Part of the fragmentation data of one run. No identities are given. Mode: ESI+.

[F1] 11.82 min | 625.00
'98.9618': 11, '100.0759': 16, '124.0872': 12, '201.0474': 36, '228.2333': 28, '236.1380': 11, '279.0945': 37, '283.2633': 11, '301.0760': 10, '310.3112': 16, '383.2032': 10, '439.2674': 80, '440.2707': 16, '443.3339': 12, '457.3505': 12, '487.3636': 11, '554.3707': 64, '554.8723': 35, '555.3722': 15, '573.4715': 100, '574.4751': 36, '589.4409': 10

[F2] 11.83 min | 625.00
'98.9616': 13, '100.0761': 21, '124.0867': 15, '201.0465': 45, '228.2325': 32, '279.0939': 44, '283.2623': 15, '301.0756': 13, '310.3112': 20, '383.2041': 13, '411.3084': 12, '439.2668': 59, '443.3336': 18, '455.3348': 16, '457.3489': 15, '487.3630': 14, '554.3705': 89, '554.8739': 47, '555.3704': 23, '573.4716': 100, '574.4741': 32, '587.4147': 12

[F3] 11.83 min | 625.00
'98.9617': 15, '100.0758': 25, '124.0864': 16, '201.0466': 55, '228.2326': 33, '279.0937': 55, '283.2636': 17, '310.3103': 18, '383.2047': 17, '411.3073': 15, '439.2668': 37, '443.3332': 20, '455.3345': 24, '457.3500': 17, '499.3601': 21, '543.3865': 16, '554.3708': 100, '554.8721': 55, '555.3702': 31, '573.4716': 78, '574.4742': 23, '587.4129': 15

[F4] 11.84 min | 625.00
'98.9618': 18, '100.0763': 26, '124.0865': 16, '201.0470': 51, '228.2326': 22, '279.0943': 53, '283.2638': 16, '301.0755': 16, '383.2060': 15, '411.3073': 13, '439.2679': 21, '443.3354': 20, '455.3339': 27, '457.3493': 19, '487.3625': 15, '499.3610': 24, '543.3871': 17, '554.3707': 100, '554.8732': 57, '555.3685': 30, '573.4709': 41, '587.4135': 16

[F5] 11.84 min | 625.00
'98.9615': 14, '100.0763': 26, '124.0868': 18, '201.0466': 57, '228.2328': 14, '279.0944': 58, '283.2636': 17, '301.0759': 14, '383.2048': 16, '413.3239': 13, '443.3338': 21, '455.3355': 28, '457.3494': 18, '487.3624': 17, '499.3605': 27, '543.3890': 20, '554.3705': 100, '554.8730': 58, '555.3693': 33, '555.8668': 13, '573.4717': 24, '587.4124': 13

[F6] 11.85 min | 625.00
'98.9621': 16, '100.0761': 26, '124.0873': 16, '201.0468': 56, '279.0938': 57, '283.2638': 12, '301.0770': 14, '383.2041': 17, '413.3254': 15, '443.3348': 24, '455.3336': 23, '457.3489': 18, '471.3658': 13, '487.3636': 18, '499.3610': 26, '501.3773': 13, '533.3478': 14, '543.3873': 18, '554.3713': 100, '554.8727': 58, '555.3695': 30, '555.8699': 13

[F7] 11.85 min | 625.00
'98.9618': 14, '100.0760': 25, '124.0875': 22, '201.0471': 50, '279.0939': 56, '301.0758': 15, '383.2056': 16, '413.3257': 14, '443.3321': 18, '455.3349': 17, '457.3494': 17, '471.3661': 14, '487.3634': 16, '499.3602': 24, '501.3774': 12, '515.3923': 11, '533.3469': 15, '543.3861': 13, '554.3704': 100, '554.8729': 56, '555.3687': 32, '603.4461': 12

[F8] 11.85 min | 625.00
'98.9617': 16, '100.0763': 30, '124.0869': 18, '201.0469': 56, '279.0940': 55, '301.0764': 15, '383.2050': 13, '443.3336': 19, '457.3481': 20, '471.3663': 16, '487.3618': 17, '499.3603': 15, '501.3744': 14, '511.3340': 17, '515.3916': 14, '533.3464': 20, '554.3698': 100, '554.8721': 59, '555.3690': 30, '559.1308': 17, '559.4186': 15, '603.4443': 14

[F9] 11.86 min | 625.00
'98.9620': 17, '100.0761': 28, '124.0872': 20, '201.0468': 53, '279.0943': 62, '301.0766': 17, '383.2053': 16, '413.3241': 15, '443.3342': 21, '457.3492': 19, '471.3649': 23, '487.3614': 22, '511.3363': 21, '515.3901': 19, '533.3474': 18, '554.3705': 100, '554.8724': 60, '555.3708': 28, '559.1318': 44, '559.4176': 18, '560.1326': 20, '603.4455': 18

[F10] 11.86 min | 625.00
'98.9622': 17, '100.0761': 30, '124.0875': 21, '201.0468': 61, '279.0937': 66, '301.0764': 17, '383.2049': 17, '443.3348': 24, '457.3489': 22, '471.3649': 26, '487.3604': 17, '489.3225': 17, '511.3351': 27, '515.3923': 24, '533.3458': 19, '554.3705': 100, '554.8724': 60, '555.3706': 27, '559.1321': 99, '559.4194': 21, '560.1315': 47, '561.1297': 32

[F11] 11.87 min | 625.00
'98.9615': 10, '100.0762': 14, '124.0873': 12, '201.0466': 33, '267.0003': 10, '279.0938': 32, '281.0519': 10, '443.3340': 12, '457.3486': 9, '471.3652': 18, '487.3631': 9, '489.3209': 11, '511.3338': 10, '515.3906': 12, '554.3704': 53, '554.8729': 30, '555.3729': 13, '559.1313': 100, '559.4174': 11, '560.1322': 49, '561.1304': 34, '562.1310': 11

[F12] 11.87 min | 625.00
'100.0759': 9, '124.0875': 7, '201.0468': 18, '266.9997': 9, '279.0941': 17, '281.0518': 10, '355.0702': 8, '443.3330': 6, '457.3493': 6, '471.3665': 10, '487.3630': 5, '489.3221': 8, '511.3328': 6, '515.3923': 9, '554.3702': 27, '554.8720': 16, '555.3721': 6, '559.1317': 100, '559.4196': 6, '560.1324': 50, '561.1300': 36, '562.1298': 12

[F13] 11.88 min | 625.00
'100.0761': 5, '124.0875': 4, '201.0472': 12, '207.0328': 5, '266.9994': 9, '279.0939': 12, '281.0515': 9, '283.2639': 6, '355.0704': 9, '443.3339': 4, '471.3658': 7, '487.3616': 4, '489.3218': 6, '515.3909': 5, '554.3716': 17, '554.8717': 9, '559.1315': 100, '559.4197': 4, '560.1323': 48, '561.1306': 35, '562.1306': 12, '563.1293': 4

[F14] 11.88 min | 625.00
'100.0763': 4, '201.0471': 7, '207.0329': 6, '223.0643': 3, '267.0002': 10, '279.0942': 8, '281.0515': 9, '283.2637': 7, '355.0701': 9, '371.1019': 3, '443.3343': 3, '471.3656': 5, '489.3221': 3, '515.3926': 4, '554.3711': 12, '554.8728': 7, '559.1318': 100, '560.1327': 49, '561.1308': 36, '562.1306': 12, '563.1298': 4, '575.1063': 4

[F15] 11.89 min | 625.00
'100.0760': 4, '201.0471': 7, '207.0330': 6, '223.0645': 3, '266.9995': 9, '279.0940': 6, '281.0514': 9, '283.2635': 6, '355.0704': 10, '356.0717': 3, '371.1029': 3, '471.3659': 4, '494.5659': 4, '515.3914': 3, '554.3706': 9, '554.8721': 5, '559.1315': 100, '560.1322': 49, '561.1304': 35, '562.1304': 13, '563.1295': 5, '575.1071': 3

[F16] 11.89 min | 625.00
'100.0767': 3, '201.0464': 6, '207.0326': 5, '223.0654': 3, '266.9995': 10, '279.0941': 6, '281.0512': 10, '283.2634': 6, '355.0701': 9, '356.0708': 3, '371.1013': 3, '471.3653': 4, '494.5656': 6, '554.3708': 8, '554.8716': 4, '559.1308': 100, '559.3705': 3, '560.1316': 48, '561.1296': 35, '562.1298': 13, '563.1284': 4, '575.1049': 3

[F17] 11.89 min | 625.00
'100.0759': 3, '201.0470': 6, '207.0325': 5, '223.0637': 3, '267.0002': 10, '279.0937': 6, '281.0516': 9, '283.2636': 5, '355.0703': 9, '356.0709': 3, '371.1024': 3, '471.3660': 3, '494.5663': 9, '554.3715': 7, '554.8734': 4, '559.1319': 100, '559.3732': 3, '560.1324': 48, '561.1304': 36, '562.1306': 12, '563.1295': 4, '575.1061': 3

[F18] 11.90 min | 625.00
'100.0759': 3, '201.0471': 7, '207.0324': 5, '223.0645': 3, '266.9997': 10, '279.0938': 6, '281.0514': 9, '283.2639': 5, '355.0702': 9, '356.0708': 3, '371.1024': 3, '471.3659': 3, '494.5659': 10, '495.5702': 3, '554.3709': 7, '554.8719': 4, '559.1312': 100, '560.1323': 49, '561.1301': 35, '562.1301': 12, '563.1281': 4, '575.1048': 3

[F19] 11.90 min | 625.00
'100.0760': 4, '201.0469': 8, '207.0327': 5, '266.9995': 10, '279.0937': 8, '281.0518': 10, '283.2636': 4, '355.0706': 10, '371.1018': 3, '443.3340': 3, '471.3664': 3, '494.5667': 11, '495.5702': 4, '523.3597': 4, '554.3706': 8, '554.8737': 4, '559.1315': 100, '560.1321': 48, '561.1302': 36, '562.1307': 13, '563.1296': 4, '575.1056': 3

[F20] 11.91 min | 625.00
'100.0761': 5, '124.0875': 4, '201.0471': 9, '207.0331': 6, '266.9996': 9, '279.0940': 9, '281.0523': 9, '283.2647': 4, '355.0707': 9, '371.1015': 3, '443.3357': 4, '471.3667': 4, '494.5669': 13, '495.5686': 4, '523.3616': 6, '554.3707': 9, '554.8723': 5, '559.1321': 100, '560.1324': 49, '561.1304': 35, '562.1312': 12, '563.1299': 4

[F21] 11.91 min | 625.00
'100.0765': 7, '124.0877': 5, '201.0474': 13, '207.0328': 5, '266.9998': 9, '279.0943': 13, '281.0521': 9, '283.2643': 4, '355.0704': 9, '443.3352': 5, '471.3669': 5, '487.3656': 5, '494.5664': 14, '495.5708': 5, '517.3366': 4, '523.3613': 9, '554.3711': 11, '554.8728': 7, '559.1319': 100, '560.1326': 48, '561.1310': 35, '562.1309': 11

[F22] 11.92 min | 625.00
'98.9616': 6, '100.0762': 10, '124.0875': 7, '133.0864': 6, '201.0467': 17, '267.0001': 10, '279.0935': 19, '281.0518': 9, '283.2638': 6, '355.0712': 9, '443.3330': 7, '471.3657': 7, '487.3615': 7, '494.5661': 14, '517.3365': 6, '523.3610': 12, '554.3707': 15, '554.8719': 8, '559.1323': 100, '560.1323': 46, '561.1304': 34, '562.1299': 11

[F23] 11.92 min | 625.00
'100.0767': 16, '124.0869': 10, '133.0864': 11, '201.0469': 29, '267.0002': 9, '279.0946': 31, '283.2644': 11, '355.0714': 10, '433.3646': 11, '443.3345': 12, '457.3501': 9, '471.3658': 11, '487.3642': 9, '494.5662': 18, '517.3361': 10, '523.3612': 17, '554.3711': 22, '554.8727': 12, '559.1318': 100, '560.1319': 48, '561.1309': 36, '562.1309': 11

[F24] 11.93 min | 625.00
'98.9623': 17, '100.0759': 30, '124.0867': 23, '133.0858': 22, '201.0471': 57, '279.0941': 63, '283.2640': 31, '383.2050': 16, '443.3346': 23, '471.3652': 23, '487.3632': 22, '494.5658': 23, '515.3919': 18, '523.3607': 23, '554.3709': 38, '554.8715': 22, '559.1310': 100, '559.4189': 19, '560.1325': 45, '561.1310': 33, '603.4446': 19, '610.5788': 33

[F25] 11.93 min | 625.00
'98.9616': 26, '100.0762': 53, '124.0865': 28, '133.0861': 36, '201.0466': 92, '279.0943': 100, '283.2646': 65, '310.3116': 34, '383.2047': 26, '443.3326': 39, '457.3512': 31, '471.3664': 39, '487.3648': 35, '515.3927': 29, '554.3696': 47, '554.8722': 31, '559.1315': 76, '560.1304': 29, '561.1314': 28, '603.4429': 33, '610.5769': 88, '611.5816': 33

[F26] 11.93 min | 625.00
'95.0861': 30, '100.0763': 45, '109.1014': 24, '121.1012': 23, '124.0874': 29, '133.0864': 36, '201.0470': 83, '279.0936': 81, '283.2639': 60, '310.3114': 38, '427.3391': 24, '443.3345': 30, '471.3665': 32, '487.3634': 26, '515.3916': 26, '554.3687': 38, '554.8718': 24, '559.1318': 27, '559.4191': 28, '603.4446': 38, '610.5764': 100, '611.5806': 40

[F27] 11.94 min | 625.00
'95.0858': 31, '97.1016': 31, '100.0759': 44, '109.1014': 29, '121.1014': 31, '124.0870': 25, '133.0862': 39, '135.1167': 34, '201.0465': 73, '275.2745': 31, '279.0941': 75, '283.2630': 60, '293.2843': 27, '310.3110': 53, '443.3345': 29, '471.3653': 28, '487.3646': 25, '554.3705': 30, '559.4187': 26, '603.4456': 56, '610.5771': 100, '611.5800': 38

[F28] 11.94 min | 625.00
'83.0859': 38, '95.0860': 43, '97.1018': 42, '100.0759': 46, '109.1012': 34, '121.1014': 39, '133.0865': 39, '135.1167': 39, '201.0466': 65, '257.1071': 38, '275.2735': 40, '279.0938': 73, '283.2633': 53, '293.2849': 36, '310.3102': 73, '427.3388': 30, '554.3703': 29, '559.4174': 41, '603.4444': 100, '604.4478': 29, '610.5769': 98, '611.5801': 36

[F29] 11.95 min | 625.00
'83.0857': 25, '95.0858': 33, '97.1015': 30, '100.0760': 33, '121.1014': 30, '133.0859': 25, '135.1174': 33, '201.0465': 45, '256.0997': 27, '257.1066': 35, '275.2739': 31, '279.0944': 49, '283.2636': 31, '293.2841': 27, '310.3114': 56, '427.3399': 26, '515.3928': 24, '559.4175': 41, '603.4445': 100, '604.4475': 29, '610.5773': 64, '611.5811': 24

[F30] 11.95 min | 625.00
'95.0856': 20, '97.1013': 21, '100.0760': 24, '109.1014': 18, '121.1015': 21, '133.0859': 21, '135.1173': 25, '201.0473': 36, '256.0997': 24, '257.1070': 33, '275.2741': 22, '279.0933': 32, '283.2630': 20, '293.2849': 19, '310.3106': 38, '427.3382': 24, '471.3651': 20, '515.3911': 28, '559.4184': 52, '603.4443': 100, '604.4481': 34, '610.5763': 34

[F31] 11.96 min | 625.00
'95.0860': 13, '97.1015': 14, '100.0764': 16, '121.1012': 14, '133.0861': 18, '135.1169': 14, '201.0471': 23, '256.0994': 17, '257.1068': 24, '275.2740': 14, '279.0942': 25, '283.2637': 11, '293.2852': 12, '310.3113': 26, '427.3393': 23, '471.3661': 22, '515.3922': 32, '559.4187': 60, '560.4217': 16, '603.4442': 100, '604.4474': 32, '610.5776': 19

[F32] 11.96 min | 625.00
'95.0857': 10, '100.0761': 13, '121.1015': 8, '133.0863': 15, '135.1170': 10, '201.0473': 21, '256.1000': 13, '257.1073': 19, '275.2744': 9, '279.0937': 22, '310.3111': 17, '383.3141': 15, '427.3394': 28, '443.3353': 9, '471.3654': 31, '515.3920': 45, '516.3955': 12, '559.4182': 70, '560.4214': 21, '603.4443': 100, '604.4487': 31, '610.5779': 13

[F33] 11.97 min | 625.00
'89.0597': 8, '100.0762': 13, '133.0862': 16, '201.0467': 20, '256.0992': 9, '257.1077': 13, '279.0930': 20, '310.3114': 10, '383.3125': 18, '427.3393': 38, '428.3434': 8, '443.3338': 8, '471.3651': 45, '472.3706': 11, '515.3918': 62, '516.3958': 17, '559.4177': 84, '560.4207': 24, '603.4441': 100, '604.4478': 30, '610.5783': 8, '619.4202': 9

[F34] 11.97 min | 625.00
'89.0597': 7, '100.0759': 10, '124.0870': 7, '133.0861': 16, '201.0466': 20, '257.1077': 8, '279.0934': 19, '383.3132': 23, '427.3389': 51, '428.3427': 12, '443.3329': 9, '471.3658': 71, '472.3693': 18, '515.3914': 85, '516.3950': 22, '559.4180': 100, '560.4210': 28, '575.3979': 8, '603.4441': 98, '604.4472': 30, '605.4473': 7, '619.4189': 9

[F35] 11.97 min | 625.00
'89.0602': 7, '100.0762': 10, '124.0873': 6, '133.0860': 13, '201.0466': 18, '279.0938': 19, '383.3125': 24, '427.3390': 60, '428.3420': 13, '443.3342': 7, '471.3656': 87, '472.3692': 23, '487.3627': 7, '515.3915': 98, '516.3953': 28, '559.4179': 100, '560.4213': 29, '561.4214': 7, '575.3987': 8, '603.4444': 83, '604.4478': 26, '619.4207': 8

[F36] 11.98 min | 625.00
'89.0602': 7, '100.0760': 8, '124.0870': 6, '133.0863': 12, '201.0471': 16, '279.0936': 18, '383.3134': 20, '427.3394': 64, '428.3428': 14, '443.3332': 6, '471.3658': 96, '472.3691': 24, '487.3618': 6, '515.3921': 100, '516.3950': 27, '559.4183': 85, '560.4211': 26, '561.4185': 6, '575.3948': 6, '603.4443': 60, '604.4481': 19, '619.4214': 6

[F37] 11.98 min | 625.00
'89.0606': 6, '100.0761': 8, '124.0874': 6, '133.0863': 10, '201.0470': 17, '279.0936': 16, '383.3133': 18, '427.3395': 65, '428.3437': 15, '443.3327': 6, '471.3658': 100, '472.3694': 23, '473.3687': 5, '487.3622': 6, '515.3922': 97, '516.3958': 24, '517.3905': 6, '559.4186': 73, '560.4220': 21, '575.3987': 5, '603.4449': 49, '604.4475': 15

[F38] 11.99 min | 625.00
'89.0600': 6, '100.0760': 8, '124.0868': 6, '133.0862': 9, '201.0464': 16, '279.0939': 17, '383.3135': 16, '427.3393': 65, '428.3431': 15, '443.3321': 6, '471.3654': 100, '472.3690': 25, '487.3593': 6, '515.3911': 88, '516.3955': 24, '517.3950': 6, '523.4730': 5, '531.3803': 5, '559.4171': 60, '560.4206': 17, '603.4440': 41, '604.4468': 12

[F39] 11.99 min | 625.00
'98.9619': 5, '100.0763': 9, '124.0873': 7, '133.0865': 8, '201.0468': 20, '279.0934': 19, '301.0766': 5, '383.3134': 13, '427.3393': 63, '428.3436': 15, '443.3342': 7, '471.3655': 100, '472.3693': 25, '473.3693': 5, '487.3617': 6, '515.3914': 86, '516.3951': 23, '523.4720': 6, '559.4181': 57, '560.4227': 17, '603.4441': 37, '604.4482': 11

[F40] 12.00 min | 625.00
'100.0758': 11, '124.0871': 8, '133.0867': 10, '160.0762': 6, '201.0468': 25, '279.0936': 24, '301.0759': 6, '383.3127': 11, '427.3391': 58, '428.3443': 13, '443.3326': 8, '457.3502': 6, '471.3656': 100, '472.3691': 24, '487.3612': 6, '515.3918': 84, '516.3949': 22, '523.4735': 7, '559.4177': 55, '560.4218': 16, '603.4445': 35, '604.4465': 10

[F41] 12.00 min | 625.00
'100.0762': 15, '124.0872': 9, '133.0863': 10, '160.0761': 10, '201.0463': 26, '279.0939': 29, '284.2942': 13, '383.3125': 10, '427.3386': 57, '428.3425': 12, '443.3329': 12, '471.3656': 100, '472.3690': 26, '487.3616': 9, '515.3911': 86, '516.3943': 21, '523.4721': 10, '559.4179': 61, '560.4210': 16, '603.4440': 31, '604.4468': 9, '613.4254': 9

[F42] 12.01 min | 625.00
'100.0765': 19, '124.0874': 13, '133.0861': 10, '160.0762': 12, '201.0465': 36, '279.0941': 37, '284.2959': 39, '383.3135': 9, '427.3388': 52, '428.3445': 11, '443.3327': 13, '457.3504': 9, '471.3656': 100, '472.3689': 22, '487.3602': 10, '515.3917': 90, '516.3960': 26, '523.4720': 11, '559.4176': 55, '560.4211': 16, '603.4440': 24, '613.4273': 9

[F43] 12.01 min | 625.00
'98.9620': 13, '100.0760': 22, '124.0872': 16, '160.0762': 16, '201.0467': 43, '279.0934': 42, '284.2950': 98, '285.2988': 19, '383.2035': 11, '427.3394': 48, '443.3342': 17, '457.3488': 13, '471.3652': 100, '472.3689': 23, '487.3609': 14, '515.3910': 93, '516.3953': 25, '523.4718': 14, '559.4176': 48, '560.4206': 14, '603.4451': 17, '605.4060': 12

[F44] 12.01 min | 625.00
'100.0762': 12, '124.0875': 9, '160.0761': 7, '201.0468': 23, '279.0935': 22, '284.2950': 100, '285.2982': 19, '427.3396': 21, '431.3487': 6, '433.3652': 5, '443.3324': 8, '457.3510': 7, '471.3652': 43, '472.3690': 11, '487.3604': 7, '515.3914': 39, '516.3969': 10, '523.4717': 7, '559.4183': 17, '569.4013': 6, '603.4432': 5, '605.4067': 8

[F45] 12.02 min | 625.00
'98.9615': 4, '100.0764': 7, '124.0869': 5, '201.0468': 15, '279.0934': 14, '284.2950': 100, '285.2983': 19, '301.0756': 4, '383.2037': 4, '427.3388': 9, '431.3481': 3, '443.3340': 5, '457.3498': 4, '471.3647': 20, '472.3694': 5, '487.3596': 4, '515.3911': 15, '516.3944': 4, '523.4719': 5, '531.3851': 3, '559.4197': 6, '605.4052': 4

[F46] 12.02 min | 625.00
'98.9614': 2, '100.0762': 5, '124.0871': 4, '201.0467': 10, '279.0937': 10, '284.2952': 100, '285.2989': 20, '367.1890': 3, '375.3238': 2, '383.2042': 2, '413.3242': 2, '427.3390': 5, '443.3350': 4, '457.3509': 3, '471.3652': 11, '472.3711': 2, '487.3606': 3, '515.3906': 7, '523.4723': 4, '559.4205': 2, '583.3914': 2, '605.4065': 3

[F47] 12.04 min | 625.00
'98.9622': 3, '100.0765': 6, '124.0873': 5, '201.0470': 12, '279.0938': 12, '280.0977': 2, '284.2953': 100, '285.2987': 19, '301.0758': 3, '367.1903': 5, '383.2062': 3, '431.3507': 3, '443.3338': 4, '457.3489': 3, '487.3620': 3, '501.3756': 2, '523.4725': 4, '531.3909': 3, '583.3914': 5, '583.8939': 3, '605.4065': 5, '605.9056': 2

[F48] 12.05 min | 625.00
'98.9620': 4, '100.0762': 9, '124.0884': 6, '201.0467': 18, '279.0939': 18, '284.2954': 100, '285.2990': 20, '301.0765': 4, '367.1902': 8, '383.2046': 4, '383.3123': 4, '413.3248': 5, '431.3484': 4, '443.3354': 7, '457.3509': 5, '487.3631': 6, '523.4724': 7, '531.3857': 4, '549.4885': 4, '583.3912': 8, '583.8951': 5, '605.4048': 6

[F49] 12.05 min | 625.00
'98.9618': 7, '100.0762': 16, '124.0870': 11, '201.0464': 28, '279.0943': 27, '284.2951': 100, '285.2984': 18, '367.1888': 12, '383.2041': 7, '383.3141': 7, '399.3076': 6, '413.3225': 6, '431.3490': 8, '443.3329': 10, '457.3503': 9, '487.3626': 9, '523.4734': 12, '549.4875': 7, '583.3903': 14, '583.8932': 9, '605.4054': 11, '605.9068': 6

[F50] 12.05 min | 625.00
'98.9616': 14, '100.0762': 32, '124.0870': 24, '201.0465': 66, '279.0937': 64, '284.2948': 100, '285.2988': 16, '301.0759': 16, '367.1893': 31, '383.2027': 14, '383.3122': 14, '399.3093': 13, '413.3240': 13, '431.3475': 16, '443.3335': 22, '457.3497': 19, '487.3604': 18, '523.4717': 23, '549.4855': 15, '583.3906': 35, '583.8912': 20, '605.4037': 21

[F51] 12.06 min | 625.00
'98.9617': 22, '100.0764': 49, '124.0871': 35, '201.0467': 95, '279.0934': 100, '280.0988': 20, '284.2952': 75, '301.0753': 23, '367.1889': 43, '383.2045': 21, '383.3127': 24, '399.3081': 19, '413.3243': 21, '431.3484': 23, '443.3343': 36, '457.3478': 25, '487.3606': 26, '523.4716': 29, '549.4877': 23, '583.3907': 61, '583.8934': 34, '605.4049': 34

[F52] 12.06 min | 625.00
'98.9627': 20, '100.0761': 47, '124.0877': 35, '201.0467': 93, '279.0941': 100, '280.0976': 18, '284.2946': 32, '301.0753': 20, '367.1884': 43, '375.3235': 21, '383.2043': 21, '383.3142': 29, '431.3493': 28, '443.3362': 36, '457.3505': 26, '487.3629': 25, '523.4719': 34, '549.4884': 29, '583.3915': 76, '583.8931': 42, '605.4036': 34, '605.9052': 19

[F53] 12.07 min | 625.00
'98.9613': 21, '100.0759': 50, '124.0869': 33, '201.0468': 96, '279.0941': 100, '301.0761': 21, '367.1887': 48, '375.3235': 21, '383.2050': 25, '383.3130': 30, '399.3076': 20, '429.3207': 20, '431.3486': 34, '443.3345': 35, '457.3494': 27, '487.3625': 29, '523.4716': 34, '549.4871': 29, '583.3919': 78, '583.8931': 50, '584.3935': 20, '605.4073': 35

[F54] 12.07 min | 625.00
'98.9616': 22, '100.0760': 52, '124.0869': 37, '201.0466': 96, '279.0938': 100, '301.0774': 24, '367.1896': 56, '375.3241': 22, '383.2048': 22, '383.3123': 32, '413.3259': 20, '431.3492': 34, '443.3344': 32, '457.3495': 23, '487.3615': 26, '496.2968': 20, '523.4730': 39, '531.3882': 21, '549.4879': 40, '583.3917': 95, '583.8941': 60, '605.4060': 33

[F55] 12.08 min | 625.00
'98.9616': 19, '100.0758': 53, '124.0868': 36, '201.0462': 98, '279.0937': 99, '301.0764': 20, '367.1898': 60, '375.3245': 18, '383.2052': 22, '383.3133': 32, '399.3085': 20, '431.3486': 33, '443.3345': 39, '457.3511': 27, '487.3620': 28, '523.4722': 34, '549.4871': 40, '566.6244': 20, '583.3908': 100, '583.8929': 63, '584.3972': 26, '605.4044': 31

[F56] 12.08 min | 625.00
'98.9617': 20, '100.0757': 41, '124.0873': 32, '201.0465': 88, '279.0933': 95, '280.0967': 19, '301.0748': 23, '367.1894': 52, '383.2039': 22, '383.3115': 26, '399.3088': 18, '431.3500': 34, '443.3344': 32, '457.3502': 22, '487.3597': 25, '523.4721': 34, '531.3896': 17, '549.4885': 42, '583.3914': 100, '583.8936': 59, '584.3945': 23, '605.4033': 25

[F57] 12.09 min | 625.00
'98.9618': 16, '100.0760': 42, '124.0867': 24, '201.0467': 80, '279.0939': 80, '301.0756': 18, '367.1891': 46, '383.2055': 18, '383.3140': 21, '399.3073': 17, '413.3241': 18, '431.3502': 30, '443.3350': 24, '457.3509': 21, '487.3620': 24, '501.3773': 16, '523.4718': 30, '549.4865': 36, '583.3915': 100, '583.8932': 61, '584.3943': 23, '605.4080': 27

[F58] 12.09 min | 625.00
'98.9617': 16, '100.0763': 38, '124.0873': 30, '201.0466': 74, '279.0938': 74, '280.0987': 15, '301.0755': 15, '367.1887': 43, '383.2028': 16, '383.3108': 14, '399.3079': 14, '431.3499': 26, '443.3349': 25, '457.3493': 21, '487.3611': 21, '523.4709': 24, '549.4868': 42, '550.4936': 15, '583.3916': 100, '583.8929': 66, '584.3947': 22, '605.4078': 23

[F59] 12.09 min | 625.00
'98.9620': 14, '100.0760': 32, '124.0874': 24, '201.0463': 65, '279.0936': 65, '301.0763': 16, '367.1902': 40, '383.2043': 15, '383.3126': 12, '431.3481': 22, '443.3358': 23, '457.3501': 16, '487.3614': 19, '501.3769': 12, '523.4714': 21, '531.3856': 12, '549.4877': 37, '550.4917': 14, '583.3917': 100, '583.8935': 61, '584.3961': 20, '605.4073': 18

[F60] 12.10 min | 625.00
'58.0290': 21, '69.9940': 18, '91.0550': 13, '98.9624': 27, '100.0762': 63, '124.0875': 31, '201.0471': 59, '279.0939': 67, '301.0762': 14, '367.1902': 38, '383.2057': 15, '431.3506': 23, '443.3352': 19, '457.3513': 15, '487.3631': 17, '523.4736': 17, '549.4898': 39, '550.4922': 14, '583.3936': 100, '583.8959': 64, '584.4003': 26, '605.4061': 14

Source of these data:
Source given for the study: cover crops
Setting: hydroponic
Method: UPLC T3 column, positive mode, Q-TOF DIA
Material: root exudate
Data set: CoverCrop RootExudates LCMS/MS DIA
Accession: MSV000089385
